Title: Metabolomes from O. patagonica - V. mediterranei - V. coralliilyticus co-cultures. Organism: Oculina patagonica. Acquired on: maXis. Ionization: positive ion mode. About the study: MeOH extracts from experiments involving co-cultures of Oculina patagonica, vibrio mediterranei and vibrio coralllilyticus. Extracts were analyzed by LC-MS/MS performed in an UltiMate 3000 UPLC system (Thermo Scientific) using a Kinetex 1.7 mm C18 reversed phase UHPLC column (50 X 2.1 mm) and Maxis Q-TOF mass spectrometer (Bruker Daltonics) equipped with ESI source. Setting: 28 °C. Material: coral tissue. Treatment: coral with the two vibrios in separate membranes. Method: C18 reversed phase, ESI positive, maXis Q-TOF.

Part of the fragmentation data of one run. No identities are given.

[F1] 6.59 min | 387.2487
| m/z | rel. int. |
|---|---|
| 95.083 | 20 |
| 105.004 | 18 |
| 121.022 | 16 |
| 121.065 | 17 |
| 133.099 | 25 |
| 145.101 | 39 |
| 147.116 | 22 |
| 187.144 | 21 |
| 205.092 | 18 |
| 211.150 | 16 |
| 218.131 | 17 |
| 219.130 | 24 |
| 225.047 | 30 |
| 300.213 | 16 |
| 341.213 | 50 |
| 369.211 | 100 |
| 385.207 | 25 |
| 385.234 | 16 |

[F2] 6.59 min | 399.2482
| m/z | rel. int. |
|---|---|
| 114.070 | 9 |
| 133.102 | 12 |
| 136.112 | 7 |
| 143.079 | 8 |
| 145.103 | 9 |
| 148.126 | 7 |
| 149.054 | 10 |
| 161.133 | 9 |
| 165.128 | 8 |
| 195.118 | 8 |
| 213.163 | 8 |
| 216.125 | 7 |
| 222.048 | 8 |
| 272.146 | 7 |
| 339.221 | 9 |
| 352.201 | 9 |
| 383.198 | 7 |
| 399.252 | 100 |

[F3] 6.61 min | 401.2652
| m/z | rel. int. |
|---|---|
| 112.084 | 8 |
| 123.117 | 12 |
| 128.064 | 9 |
| 147.070 | 9 |
| 151.042 | 6 |
| 157.092 | 6 |
| 164.991 | 6 |
| 167.086 | 7 |
| 187.996 | 7 |
| 194.050 | 5 |
| 200.155 | 5 |
| 215.098 | 5 |
| 315.173 | 6 |
| 333.195 | 6 |
| 345.156 | 11 |
| 399.251 | 24 |
| 399.326 | 7 |
| 401.262 | 100 |

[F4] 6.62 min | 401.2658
| m/z | rel. int. |
|---|---|
| 97.068 | 11 |
| 115.837 | 11 |
| 131.079 | 9 |
| 139.109 | 10 |
| 145.102 | 11 |
| 161.127 | 9 |
| 170.997 | 9 |
| 173.124 | 9 |
| 185.145 | 9 |
| 187.085 | 14 |
| 195.111 | 15 |
| 213.126 | 9 |
| 224.057 | 11 |
| 252.985 | 11 |
| 319.166 | 9 |
| 385.194 | 13 |
| 399.255 | 43 |
| 401.266 | 100 |

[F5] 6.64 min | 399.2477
| m/z | rel. int. |
|---|---|
| 109.029 | 21 |
| 121.099 | 22 |
| 133.096 | 16 |
| 137.058 | 16 |
| 137.093 | 16 |
| 163.112 | 17 |
| 171.083 | 17 |
| 173.115 | 19 |
| 176.143 | 17 |
| 177.092 | 16 |
| 195.145 | 22 |
| 227.036 | 25 |
| 267.106 | 16 |
| 283.158 | 19 |
| 338.346 | 17 |
| 357.198 | 17 |
| 397.263 | 18 |
| 399.249 | 100 |

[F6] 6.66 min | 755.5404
| m/z | rel. int. |
|---|---|
| 215.146 | 3 |
| 371.264 | 100 |
| 372.264 | 26 |
| 373.272 | 3 |
| 385.300 | 4 |
| 386.287 | 3 |
| 387.231 | 2 |
| 389.273 | 42 |
| 390.274 | 9 |
| 391.227 | 3 |
| 391.269 | 3 |

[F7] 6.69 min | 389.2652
| m/z | rel. int. |
|---|---|
| 135.083 | 16 |
| 149.093 | 10 |
| 161.131 | 15 |
| 166.123 | 10 |
| 196.127 | 13 |
| 198.143 | 9 |
| 199.142 | 9 |
| 211.161 | 10 |
| 219.105 | 40 |
| 220.100 | 13 |
| 226.062 | 9 |
| 305.140 | 9 |
| 346.274 | 19 |
| 347.273 | 17 |
| 350.332 | 9 |
| 371.258 | 100 |
| 372.267 | 13 |
| 389.262 | 11 |

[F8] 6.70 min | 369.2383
| m/z | rel. int. |
|---|---|
| 97.030 | 5 |
| 109.068 | 6 |
| 119.083 | 5 |
| 123.083 | 5 |
| 135.118 | 4 |
| 151.040 | 4 |
| 169.101 | 8 |
| 176.153 | 5 |
| 183.058 | 4 |
| 199.136 | 4 |
| 237.157 | 4 |
| 252.122 | 4 |
| 293.203 | 9 |
| 303.274 | 5 |
| 323.152 | 4 |
| 325.157 | 4 |
| 351.279 | 4 |
| 369.236 | 100 |

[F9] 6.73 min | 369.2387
| m/z | rel. int. |
|---|---|
| 95.092 | 9 |
| 119.087 | 12 |
| 121.083 | 12 |
| 123.117 | 9 |
| 131.087 | 10 |
| 135.118 | 10 |
| 137.060 | 9 |
| 143.084 | 9 |
| 147.119 | 11 |
| 169.095 | 12 |
| 171.114 | 13 |
| 171.129 | 12 |
| 173.062 | 9 |
| 175.152 | 10 |
| 219.065 | 12 |
| 310.266 | 14 |
| 349.266 | 13 |
| 369.237 | 100 |

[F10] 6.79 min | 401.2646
| m/z | rel. int. |
|---|---|
| 113.065 | 4 |
| 134.988 | 3 |
| 141.148 | 4 |
| 159.975 | 5 |
| 163.120 | 3 |
| 177.171 | 3 |
| 199.966 | 4 |
| 201.126 | 4 |
| 207.011 | 4 |
| 213.129 | 4 |
| 225.023 | 3 |
| 231.131 | 3 |
| 260.052 | 3 |
| 267.135 | 3 |
| 278.184 | 3 |
| 399.252 | 11 |
| 399.316 | 4 |
| 401.265 | 100 |

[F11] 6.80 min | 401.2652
| m/z | rel. int. |
|---|---|
| 111.113 | 5 |
| 122.103 | 5 |
| 129.041 | 3 |
| 133.091 | 3 |
| 143.121 | 4 |
| 145.104 | 4 |
| 147.110 | 7 |
| 163.021 | 4 |
| 179.015 | 3 |
| 179.069 | 5 |
| 185.134 | 5 |
| 211.149 | 4 |
| 215.100 | 3 |
| 235.202 | 4 |
| 297.082 | 4 |
| 399.270 | 6 |
| 399.304 | 7 |
| 401.268 | 100 |

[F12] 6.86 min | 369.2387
| m/z | rel. int. |
|---|---|
| 121.064 | 13 |
| 121.108 | 14 |
| 122.072 | 17 |
| 129.070 | 10 |
| 139.108 | 11 |
| 142.158 | 13 |
| 160.131 | 10 |
| 169.054 | 13 |
| 177.138 | 14 |
| 185.138 | 14 |
| 275.199 | 11 |
| 292.175 | 12 |
| 294.180 | 11 |
| 294.213 | 15 |
| 309.168 | 12 |
| 310.178 | 10 |
| 349.272 | 42 |
| 369.237 | 100 |

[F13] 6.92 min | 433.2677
| m/z | rel. int. |
|---|---|
| 109.062 | 18 |
| 134.964 | 18 |
| 148.126 | 20 |
| 163.156 | 15 |
| 167.064 | 13 |
| 192.161 | 17 |
| 193.123 | 14 |
| 198.176 | 16 |
| 237.187 | 17 |
| 261.215 | 14 |
| 265.159 | 15 |
| 290.146 | 16 |
| 339.294 | 34 |
| 340.284 | 24 |
| 391.223 | 16 |
| 401.266 | 23 |
| 415.268 | 13 |
| 433.268 | 100 |

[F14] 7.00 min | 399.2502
| m/z | rel. int. |
|---|---|
| 98.984 | 17 |
| 105.069 | 15 |
| 129.070 | 33 |
| 131.083 | 18 |
| 133.100 | 16 |
| 139.039 | 17 |
| 150.953 | 15 |
| 151.982 | 16 |
| 171.118 | 18 |
| 217.115 | 16 |
| 251.924 | 15 |
| 268.193 | 14 |
| 323.158 | 16 |
| 335.264 | 18 |
| 347.253 | 20 |
| 354.249 | 14 |
| 397.239 | 45 |
| 399.246 | 100 |

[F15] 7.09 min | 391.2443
| m/z | rel. int. |
|---|---|
| 108.052 | 14 |
| 121.066 | 18 |
| 123.078 | 12 |
| 150.094 | 12 |
| 155.083 | 12 |
| 157.100 | 20 |
| 165.089 | 15 |
| 177.128 | 14 |
| 185.130 | 24 |
| 186.141 | 12 |
| 197.132 | 23 |
| 209.146 | 12 |
| 227.040 | 12 |
| 285.218 | 14 |
| 307.235 | 13 |
| 357.282 | 15 |
| 361.271 | 28 |
| 391.239 | 100 |

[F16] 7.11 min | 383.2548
| m/z | rel. int. |
|---|---|
| 100.989 | 16 |
| 117.070 | 21 |
| 121.107 | 19 |
| 123.084 | 18 |
| 129.085 | 16 |
| 130.071 | 17 |
| 133.099 | 23 |
| 137.054 | 19 |
| 145.101 | 17 |
| 156.014 | 16 |
| 187.146 | 24 |
| 189.152 | 22 |
| 199.155 | 17 |
| 217.187 | 16 |
| 233.189 | 15 |
| 349.272 | 18 |
| 381.285 | 30 |
| 383.253 | 100 |

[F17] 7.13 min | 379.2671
| m/z | rel. int. |
|---|---|
| 98.985 | 100 |
| 125.057 | 19 |
| 137.059 | 30 |
| 147.114 | 16 |
| 155.009 | 73 |
| 159.113 | 21 |
| 172.117 | 16 |
| 173.134 | 24 |
| 179.143 | 28 |
| 187.148 | 28 |
| 197.128 | 19 |
| 205.158 | 28 |
| 227.177 | 16 |
| 264.201 | 17 |
| 305.249 | 29 |
| 347.263 | 47 |
| 348.255 | 17 |
| 359.254 | 16 |

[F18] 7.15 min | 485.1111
| m/z | rel. int. |
|---|---|
| 131.051 | 24 |
| 207.028 | 28 |
| 208.035 | 35 |
| 209.026 | 100 |
| 223.058 | 57 |
| 225.055 | 46 |
| 226.042 | 47 |
| 227.040 | 83 |
| 268.990 | 31 |
| 281.052 | 39 |
| 283.050 | 43 |
| 299.063 | 26 |
| 301.053 | 53 |
| 302.056 | 27 |
| 303.057 | 24 |
| 357.246 | 75 |
| 358.261 | 29 |
| 483.301 | 58 |

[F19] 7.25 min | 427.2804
| m/z | rel. int. |
|---|---|
| 105.071 | 8 |
| 111.115 | 5 |
| 119.084 | 5 |
| 121.098 | 5 |
| 129.068 | 9 |
| 133.101 | 11 |
| 145.099 | 7 |
| 149.024 | 7 |
| 160.121 | 5 |
| 161.134 | 5 |
| 173.130 | 5 |
| 187.141 | 9 |
| 197.130 | 6 |
| 209.115 | 6 |
| 239.171 | 5 |
| 253.157 | 7 |
| 277.177 | 5 |
| 427.276 | 100 |

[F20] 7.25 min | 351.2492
| m/z | rel. int. |
|---|---|
| 109.070 | 3 |
| 109.102 | 4 |
| 123.082 | 4 |
| 138.978 | 3 |
| 149.090 | 6 |
| 149.129 | 3 |
| 175.151 | 4 |
| 179.137 | 10 |
| 180.156 | 3 |
| 189.000 | 4 |
| 249.145 | 100 |
| 250.145 | 13 |
| 277.182 | 3 |
| 293.178 | 4 |
| 307.136 | 6 |
| 332.258 | 3 |
| 334.236 | 3 |
| 349.271 | 3 |

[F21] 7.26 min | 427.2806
| m/z | rel. int. |
|---|---|
| 96.882 | 7 |
| 105.072 | 10 |
| 109.064 | 7 |
| 109.104 | 7 |
| 119.084 | 12 |
| 133.101 | 12 |
| 135.081 | 9 |
| 160.091 | 7 |
| 173.131 | 9 |
| 191.105 | 7 |
| 197.129 | 9 |
| 206.209 | 7 |
| 215.135 | 7 |
| 225.163 | 12 |
| 393.345 | 16 |
| 411.367 | 7 |
| 425.260 | 9 |
| 427.277 | 100 |

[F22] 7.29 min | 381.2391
| m/z | rel. int. |
|---|---|
| 95.088 | 8 |
| 96.087 | 8 |
| 98.985 | 23 |
| 105.058 | 7 |
| 107.084 | 7 |
| 109.101 | 8 |
| 119.084 | 12 |
| 133.104 | 20 |
| 137.059 | 8 |
| 147.116 | 7 |
| 151.110 | 7 |
| 155.014 | 14 |
| 159.116 | 8 |
| 177.162 | 8 |
| 193.052 | 8 |
| 217.159 | 7 |
| 223.166 | 8 |
| 381.237 | 100 |

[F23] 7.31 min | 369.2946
| m/z | rel. int. |
|---|---|
| 117.069 | 7 |
| 119.077 | 14 |
| 121.103 | 6 |
| 145.088 | 5 |
| 145.103 | 9 |
| 161.131 | 5 |
| 165.120 | 6 |
| 175.087 | 5 |
| 191.145 | 5 |
| 205.123 | 5 |
| 247.192 | 6 |
| 256.296 | 5 |
| 259.176 | 7 |
| 279.229 | 6 |
| 307.266 | 5 |
| 311.178 | 6 |
| 367.187 | 10 |
| 369.299 | 100 |

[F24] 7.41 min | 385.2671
| m/z | rel. int. |
|---|---|
| 95.089 | 7 |
| 112.033 | 9 |
| 121.096 | 13 |
| 122.105 | 8 |
| 148.109 | 7 |
| 159.119 | 8 |
| 177.129 | 9 |
| 181.037 | 6 |
| 189.116 | 8 |
| 193.106 | 6 |
| 195.130 | 8 |
| 203.034 | 9 |
| 221.112 | 7 |
| 241.157 | 8 |
| 250.143 | 7 |
| 252.218 | 8 |
| 383.254 | 100 |
| 385.268 | 41 |

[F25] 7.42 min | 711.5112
| m/z | rel. int. |
|---|---|
| 192.109 | 2 |
| 215.146 | 3 |
| 231.128 | 3 |
| 233.119 | 3 |
| 315.190 | 5 |
| 333.243 | 100 |
| 334.242 | 17 |
| 335.247 | 6 |
| 381.242 | 6 |
| 382.235 | 3 |
| 383.268 | 3 |
| 399.257 | 26 |
| 400.255 | 6 |
| 401.270 | 8 |

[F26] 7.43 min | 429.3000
| m/z | rel. int. |
|---|---|
| 107.086 | 100 |
| 111.085 | 54 |
| 121.100 | 61 |
| 129.069 | 56 |
| 145.097 | 90 |
| 150.041 | 55 |
| 150.063 | 52 |
| 169.097 | 80 |
| 171.120 | 54 |
| 185.126 | 52 |
| 187.069 | 53 |
| 203.072 | 51 |
| 208.091 | 57 |
| 208.109 | 53 |
| 214.168 | 55 |
| 219.238 | 57 |
| 227.168 | 52 |
| 409.295 | 58 |

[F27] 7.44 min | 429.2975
| m/z | rel. int. |
|---|---|
| 95.076 | 13 |
| 95.091 | 11 |
| 105.075 | 15 |
| 107.051 | 19 |
| 111.113 | 11 |
| 145.103 | 12 |
| 157.098 | 26 |
| 158.122 | 15 |
| 159.173 | 12 |
| 165.097 | 13 |
| 181.106 | 12 |
| 185.125 | 19 |
| 191.150 | 12 |
| 195.105 | 11 |
| 205.104 | 14 |
| 265.154 | 13 |
| 427.305 | 23 |
| 429.293 | 100 |

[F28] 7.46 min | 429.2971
| m/z | rel. int. |
|---|---|
| 121.069 | 21 |
| 121.100 | 19 |
| 131.111 | 22 |
| 133.103 | 17 |
| 145.069 | 19 |
| 145.099 | 18 |
| 146.106 | 18 |
| 153.094 | 17 |
| 160.116 | 17 |
| 175.111 | 20 |
| 183.120 | 20 |
| 185.131 | 33 |
| 209.125 | 22 |
| 226.093 | 17 |
| 312.216 | 17 |
| 327.238 | 18 |
| 370.316 | 17 |
| 429.293 | 100 |

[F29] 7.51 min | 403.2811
| m/z | rel. int. |
|---|---|
| 95.090 | 6 |
| 107.088 | 9 |
| 109.061 | 8 |
| 125.008 | 7 |
| 131.083 | 13 |
| 159.118 | 11 |
| 175.128 | 6 |
| 193.064 | 7 |
| 193.089 | 7 |
| 193.125 | 6 |
| 203.183 | 6 |
| 205.031 | 6 |
| 363.291 | 8 |
| 385.264 | 100 |
| 385.344 | 6 |
| 386.267 | 19 |
| 401.256 | 8 |
| 403.278 | 25 |

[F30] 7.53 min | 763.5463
| m/z | rel. int. |
|---|---|
| 184.071 | 2 |
| 382.237 | 2 |
| 383.255 | 100 |
| 384.257 | 24 |
| 385.269 | 36 |
| 386.271 | 10 |
| 403.278 | 76 |
| 404.280 | 18 |
| 405.289 | 3 |
| 413.320 | 8 |

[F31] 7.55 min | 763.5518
| m/z | rel. int. |
|---|---|
| 95.085 | 4 |
| 171.109 | 4 |
| 215.109 | 8 |
| 375.284 | 11 |
| 376.284 | 6 |
| 383.255 | 100 |
| 384.263 | 24 |
| 385.263 | 33 |
| 386.264 | 8 |
| 386.285 | 7 |
| 395.213 | 5 |
| 403.280 | 73 |
| 404.285 | 25 |
| 405.287 | 7 |
| 411.292 | 7 |
| 413.324 | 8 |
| 415.244 | 5 |
| 415.276 | 11 |

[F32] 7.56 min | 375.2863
| m/z | rel. int. |
|---|---|
| 105.066 | 9 |
| 109.110 | 9 |
| 122.975 | 9 |
| 137.082 | 8 |
| 146.108 | 8 |
| 151.111 | 8 |
| 159.121 | 10 |
| 169.102 | 12 |
| 177.145 | 9 |
| 179.144 | 14 |
| 189.168 | 10 |
| 197.129 | 9 |
| 203.179 | 8 |
| 246.202 | 10 |
| 247.129 | 12 |
| 275.191 | 10 |
| 289.180 | 11 |
| 375.283 | 100 |

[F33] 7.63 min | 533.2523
| m/z | rel. int. |
|---|---|
| 471.183 | 2 |
| 471.254 | 3 |
| 477.263 | 3 |
| 485.209 | 2 |
| 487.254 | 4 |
| 489.269 | 2 |
| 490.221 | 3 |
| 500.212 | 7 |
| 501.216 | 5 |
| 505.250 | 10 |
| 506.258 | 6 |
| 515.241 | 100 |
| 516.242 | 38 |
| 517.244 | 7 |
| 518.216 | 6 |
| 519.219 | 2 |
| 531.228 | 2 |
| 533.249 | 86 |

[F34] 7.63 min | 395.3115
| m/z | rel. int. |
|---|---|
| 150.092 | 5 |
| 157.097 | 11 |
| 159.119 | 7 |
| 160.118 | 5 |
| 160.167 | 4 |
| 161.130 | 6 |
| 172.110 | 4 |
| 181.101 | 4 |
| 192.111 | 5 |
| 196.119 | 5 |
| 201.023 | 4 |
| 212.150 | 4 |
| 250.165 | 8 |
| 252.197 | 4 |
| 377.312 | 4 |
| 393.301 | 6 |
| 393.348 | 6 |
| 395.310 | 100 |

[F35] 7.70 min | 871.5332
| m/z | rel. int. |
|---|---|
| 184.080 | 2 |
| 537.218 | 6 |
| 555.234 | 100 |
| 556.237 | 26 |
| 557.243 | 13 |

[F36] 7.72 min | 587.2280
| m/z | rel. int. |
|---|---|
| 454.207 | 2 |
| 455.222 | 5 |
| 456.225 | 3 |
| 481.203 | 4 |
| 482.206 | 5 |
| 483.216 | 12 |
| 484.221 | 9 |
| 485.226 | 2 |
| 499.212 | 3 |
| 500.222 | 4 |
| 501.222 | 3 |
| 511.211 | 15 |
| 512.214 | 7 |
| 527.208 | 13 |
| 528.211 | 7 |
| 543.234 | 14 |
| 544.242 | 4 |
| 587.227 | 100 |

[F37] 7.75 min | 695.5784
| m/z | rel. int. |
|---|---|
| 145.106 | 9 |
| 177.117 | 14 |
| 179.064 | 7 |
| 208.144 | 15 |
| 236.176 | 6 |
| 249.151 | 22 |
| 277.173 | 63 |
| 278.174 | 12 |
| 334.181 | 6 |
| 335.256 | 8 |
| 339.285 | 81 |
| 340.287 | 14 |
| 361.281 | 8 |
| 379.283 | 100 |
| 380.291 | 34 |
| 381.288 | 10 |
| 383.238 | 6 |
| 693.559 | 6 |

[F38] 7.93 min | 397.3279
| m/z | rel. int. |
|---|---|
| 119.087 | 9 |
| 120.089 | 4 |
| 121.098 | 5 |
| 133.098 | 5 |
| 135.075 | 4 |
| 135.114 | 5 |
| 141.107 | 4 |
| 148.120 | 6 |
| 149.128 | 4 |
| 171.117 | 5 |
| 175.156 | 5 |
| 185.133 | 5 |
| 189.158 | 4 |
| 201.168 | 4 |
| 239.187 | 4 |
| 251.180 | 9 |
| 381.301 | 9 |
| 397.326 | 100 |

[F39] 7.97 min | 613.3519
| m/z | rel. int. |
|---|---|
| 105.070 | 36 |
| 121.064 | 39 |
| 157.099 | 54 |
| 169.100 | 43 |
| 181.103 | 46 |
| 183.121 | 42 |
| 193.100 | 43 |
| 195.117 | 100 |
| 199.146 | 39 |
| 207.117 | 74 |
| 209.133 | 48 |
| 211.144 | 54 |
| 221.135 | 44 |
| 223.148 | 54 |
| 235.150 | 36 |
| 237.162 | 46 |
| 245.131 | 40 |
| 285.168 | 39 |

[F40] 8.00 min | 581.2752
| m/z | rel. int. |
|---|---|
| 117.065 | 6 |
| 123.117 | 7 |
| 189.175 | 6 |
| 193.153 | 16 |
| 211.103 | 7 |
| 479.256 | 7 |
| 503.245 | 100 |
| 504.248 | 38 |
| 505.243 | 8 |
| 531.235 | 75 |
| 532.241 | 35 |
| 535.267 | 6 |
| 536.274 | 8 |
| 553.275 | 7 |
| 563.255 | 10 |
| 564.268 | 8 |
| 579.244 | 9 |
| 581.270 | 77 |

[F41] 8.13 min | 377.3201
| m/z | rel. int. |
|---|---|
| 107.085 | 9 |
| 135.117 | 7 |
| 142.078 | 9 |
| 145.101 | 6 |
| 149.132 | 18 |
| 157.100 | 100 |
| 158.105 | 10 |
| 159.116 | 60 |
| 160.121 | 12 |
| 171.111 | 10 |
| 173.127 | 12 |
| 183.114 | 6 |
| 185.131 | 6 |
| 197.131 | 8 |
| 225.153 | 11 |
| 251.177 | 6 |
| 253.194 | 10 |
| 377.316 | 61 |

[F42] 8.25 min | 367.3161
| m/z | rel. int. |
|---|---|
| 135.121 | 8 |
| 146.103 | 5 |
| 157.104 | 7 |
| 174.135 | 7 |
| 179.140 | 7 |
| 202.144 | 6 |
| 219.176 | 7 |
| 242.150 | 3 |
| 248.124 | 6 |
| 266.989 | 4 |
| 279.027 | 8 |
| 287.200 | 5 |
| 324.324 | 6 |
| 324.379 | 6 |
| 335.174 | 5 |
| 367.315 | 100 |

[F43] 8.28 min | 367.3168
| m/z | rel. int. |
|---|---|
| 105.067 | 35 |
| 107.084 | 84 |
| 131.083 | 63 |
| 135.139 | 79 |
| 179.135 | 100 |
| 185.129 | 48 |
| 187.151 | 79 |
| 221.161 | 81 |
| 239.168 | 93 |
| 263.189 | 45 |
| 312.190 | 44 |
| 317.280 | 75 |
| 347.264 | 53 |
| 350.264 | 67 |
| 365.312 | 84 |

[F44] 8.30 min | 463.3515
| m/z | rel. int. |
|---|---|
| 97.103 | 57 |
| 122.128 | 50 |
| 163.143 | 53 |
| 167.055 | 37 |
| 168.080 | 40 |
| 173.127 | 57 |
| 182.971 | 39 |
| 216.135 | 39 |
| 220.172 | 46 |
| 224.071 | 36 |
| 232.140 | 43 |
| 268.214 | 46 |
| 285.023 | 40 |
| 299.059 | 100 |
| 300.055 | 54 |
| 319.204 | 39 |
| 461.300 | 73 |
| 461.363 | 40 |

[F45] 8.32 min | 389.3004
| m/z | rel. int. |
|---|---|
| 95.085 | 6 |
| 135.126 | 6 |
| 149.025 | 9 |
| 157.101 | 22 |
| 159.114 | 6 |
| 163.144 | 4 |
| 171.116 | 5 |
| 173.162 | 4 |
| 183.093 | 4 |
| 183.114 | 4 |
| 207.026 | 7 |
| 224.071 | 5 |
| 225.041 | 6 |
| 249.194 | 4 |
| 277.192 | 4 |
| 291.247 | 5 |
| 371.255 | 7 |
| 389.298 | 100 |

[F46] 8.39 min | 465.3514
| m/z | rel. int. |
|---|---|
| 95.092 | 9 |
| 97.101 | 11 |
| 107.084 | 17 |
| 113.001 | 10 |
| 121.105 | 14 |
| 123.083 | 13 |
| 129.067 | 6 |
| 131.084 | 6 |
| 135.077 | 11 |
| 141.065 | 8 |
| 147.083 | 11 |
| 181.100 | 6 |
| 194.017 | 10 |
| 213.168 | 7 |
| 271.203 | 8 |
| 278.199 | 11 |
| 293.205 | 7 |
| 465.352 | 100 |

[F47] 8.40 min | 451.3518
| m/z | rel. int. |
|---|---|
| 107.082 | 12 |
| 107.094 | 8 |
| 114.953 | 10 |
| 132.091 | 10 |
| 137.096 | 7 |
| 149.116 | 7 |
| 157.101 | 7 |
| 169.100 | 7 |
| 189.097 | 8 |
| 261.174 | 7 |
| 295.135 | 6 |
| 297.088 | 7 |
| 301.140 | 8 |
| 329.279 | 7 |
| 329.658 | 10 |
| 341.085 | 7 |
| 449.169 | 8 |
| 451.355 | 100 |

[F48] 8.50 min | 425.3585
| m/z | rel. int. |
|---|---|
| 97.102 | 13 |
| 105.071 | 6 |
| 117.062 | 6 |
| 122.058 | 6 |
| 155.009 | 6 |
| 168.078 | 7 |
| 183.112 | 8 |
| 187.142 | 6 |
| 199.139 | 6 |
| 225.165 | 6 |
| 249.165 | 7 |
| 252.201 | 6 |
| 253.195 | 6 |
| 261.131 | 7 |
| 283.208 | 7 |
| 310.281 | 7 |
| 407.339 | 9 |
| 425.356 | 100 |

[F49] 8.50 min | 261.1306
| m/z | rel. int. |
|---|---|
| 133.086 | 5 |
| 135.118 | 9 |
| 151.018 | 8 |
| 190.140 | 8 |
| 203.876 | 18 |
| 228.096 | 12 |
| 259.111 | 12 |
| 261.130 | 100 |

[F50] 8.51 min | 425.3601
| m/z | rel. int. |
|---|---|
| 119.080 | 7 |
| 124.075 | 21 |
| 126.086 | 8 |
| 137.131 | 8 |
| 146.107 | 8 |
| 149.100 | 6 |
| 149.130 | 8 |
| 161.095 | 10 |
| 185.129 | 8 |
| 191.171 | 11 |
| 199.149 | 11 |
| 214.138 | 6 |
| 225.167 | 7 |
| 251.179 | 9 |
| 269.181 | 8 |
| 294.236 | 7 |
| 411.853 | 8 |
| 425.358 | 100 |

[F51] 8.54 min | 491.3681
| m/z | rel. int. |
|---|---|
| 107.053 | 6 |
| 109.066 | 7 |
| 110.096 | 8 |
| 169.103 | 8 |
| 174.148 | 8 |
| 177.086 | 5 |
| 185.112 | 5 |
| 221.058 | 5 |
| 236.072 | 6 |
| 260.229 | 5 |
| 262.089 | 6 |
| 303.226 | 6 |
| 393.232 | 5 |
| 426.032 | 5 |
| 487.256 | 8 |
| 488.383 | 4 |
| 489.271 | 5 |
| 491.368 | 100 |

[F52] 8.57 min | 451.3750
| m/z | rel. int. |
|---|---|
| 107.081 | 2 |
| 109.104 | 2 |
| 117.063 | 2 |
| 147.116 | 2 |
| 155.083 | 2 |
| 161.139 | 2 |
| 170.985 | 2 |
| 179.147 | 2 |
| 197.111 | 2 |
| 198.233 | 2 |
| 215.083 | 2 |
| 255.224 | 2 |
| 255.244 | 2 |
| 267.179 | 2 |
| 301.141 | 3 |
| 310.310 | 2 |
| 413.269 | 3 |
| 451.376 | 100 |

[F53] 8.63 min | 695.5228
| m/z | rel. int. |
|---|---|
| 143.088 | 6 |
| 145.100 | 6 |
| 159.116 | 9 |
| 163.076 | 10 |
| 169.097 | 6 |
| 175.140 | 6 |
| 179.141 | 10 |
| 201.166 | 7 |
| 203.183 | 6 |
| 293.211 | 6 |
| 321.239 | 7 |
| 347.258 | 22 |
| 349.270 | 100 |
| 350.285 | 12 |
| 692.457 | 8 |
| 693.123 | 8 |
| 693.491 | 5 |
| 695.527 | 8 |

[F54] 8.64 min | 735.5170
| m/z | rel. int. |
|---|---|
| 147.114 | 3 |
| 173.092 | 4 |
| 183.989 | 3 |
| 187.149 | 3 |
| 203.107 | 4 |
| 224.083 | 3 |
| 255.185 | 3 |
| 256.833 | 3 |
| 262.186 | 3 |
| 275.222 | 5 |
| 409.209 | 4 |
| 575.455 | 3 |
| 609.428 | 3 |
| 673.514 | 8 |
| 674.509 | 3 |
| 733.497 | 3 |
| 733.533 | 5 |
| 735.518 | 100 |

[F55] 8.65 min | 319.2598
| m/z | rel. int. |
|---|---|
| 109.059 | 5 |
| 119.086 | 5 |
| 121.101 | 6 |
| 123.080 | 39 |
| 135.082 | 6 |
| 135.117 | 7 |
| 137.100 | 5 |
| 151.112 | 11 |
| 179.144 | 100 |
| 180.143 | 4 |
| 189.169 | 4 |
| 193.000 | 4 |
| 193.160 | 10 |
| 194.125 | 4 |
| 231.096 | 4 |
| 265.180 | 29 |
| 279.198 | 4 |
| 288.141 | 4 |

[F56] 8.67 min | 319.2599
| m/z | rel. int. |
|---|---|
| 107.144 | 6 |
| 108.060 | 7 |
| 122.071 | 8 |
| 123.077 | 24 |
| 124.084 | 9 |
| 133.098 | 7 |
| 135.082 | 8 |
| 136.086 | 15 |
| 137.093 | 10 |
| 141.065 | 9 |
| 151.115 | 17 |
| 162.139 | 7 |
| 169.106 | 9 |
| 179.110 | 7 |
| 179.142 | 100 |
| 254.182 | 7 |
| 265.181 | 21 |
| 266.189 | 6 |

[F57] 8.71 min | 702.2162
| m/z | rel. int. |
|---|---|
| 167.055 | 16 |
| 207.031 | 11 |
| 223.063 | 40 |
| 225.043 | 29 |
| 281.049 | 37 |
| 285.008 | 33 |
| 286.008 | 10 |
| 297.081 | 13 |
| 299.063 | 33 |
| 300.059 | 10 |
| 341.015 | 23 |
| 355.068 | 100 |
| 356.070 | 33 |
| 357.071 | 21 |
| 359.026 | 44 |
| 360.027 | 18 |
| 371.100 | 23 |
| 429.088 | 19 |

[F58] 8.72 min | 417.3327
| m/z | rel. int. |
|---|---|
| 115.069 | 4 |
| 125.094 | 5 |
| 152.079 | 8 |
| 154.070 | 5 |
| 158.106 | 4 |
| 171.116 | 5 |
| 173.130 | 7 |
| 181.127 | 3 |
| 189.165 | 6 |
| 217.144 | 6 |
| 293.223 | 4 |
| 307.263 | 4 |
| 357.298 | 6 |
| 372.233 | 4 |
| 398.319 | 3 |
| 401.234 | 4 |
| 415.236 | 5 |
| 417.327 | 100 |

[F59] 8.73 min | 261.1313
| m/z | rel. int. |
|---|---|
| 151.099 | 10 |
| 156.125 | 8 |
| 168.828 | 16 |
| 173.046 | 13 |
| 173.095 | 10 |
| 184.099 | 11 |
| 222.161 | 7 |
| 229.099 | 9 |
| 261.130 | 100 |

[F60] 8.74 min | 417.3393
| m/z | rel. int. |
|---|---|
| 106.056 | 100 |
| 137.019 | 71 |
| 149.028 | 70 |
| 167.151 | 62 |
| 179.136 | 72 |
| 187.149 | 59 |
| 190.043 | 76 |
| 243.239 | 59 |
| 273.220 | 51 |
| 278.255 | 68 |
| 306.285 | 40 |
| 362.132 | 69 |
| 396.349 | 27 |
